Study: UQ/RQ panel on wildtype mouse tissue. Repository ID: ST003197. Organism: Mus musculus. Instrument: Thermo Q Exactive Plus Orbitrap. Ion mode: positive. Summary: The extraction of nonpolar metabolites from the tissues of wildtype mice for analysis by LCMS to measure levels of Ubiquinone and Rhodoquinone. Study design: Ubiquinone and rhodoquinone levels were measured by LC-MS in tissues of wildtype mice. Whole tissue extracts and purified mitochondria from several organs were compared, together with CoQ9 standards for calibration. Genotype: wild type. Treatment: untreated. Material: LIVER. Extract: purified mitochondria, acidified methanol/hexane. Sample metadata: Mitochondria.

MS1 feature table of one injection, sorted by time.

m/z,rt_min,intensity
936.427,10.03,2.7e4
980.433,10.03,2.3e4
989.466,10.03,2.3e4
895.469,10.03,2.3e4
894.453,10.03,3.9e4
988.449,10.03,3.1e4
843.442,10.03,3.0e4
955.410,10.03,2.7e4
830.570,10.04,7.0e4
850.573,10.04,6.4e4
880.496,10.04,4.5e4
914.438,10.04,4.3e4
888.429,10.04,3.5e4
874.553,10.04,3.5e4
912.400,10.04,3.3e4
818.571,10.04,2.3e4
928.433,10.04,2.1e4
929.515,10.04,5.4e4
857.525,10.04,8.7e4
886.400,10.04,8.6e4
862.409,10.04,5.4e4
968.565,10.04,2.9e4
817.560,10.04,2.0e4
944.549,10.04,5.9e4
919.555,10.04,4.1e4
663.334,10.04,1.9e4
619.307,10.05,3.2e4
900.572,10.05,6.3e4
870.435,10.05,4.3e4
854.563,10.05,3.3e4
890.585,10.05,2.7e4
797.574,10.05,2.7e4
765.147,10.05,2.1e4
841.430,10.05,3.2e4
856.423,10.05,2.6e4
794.437,10.05,2.3e4
814.678,10.06,5.2e4
772.596,10.06,3.7e4
824.572,10.06,8.3e4
850.471,10.06,4.5e4
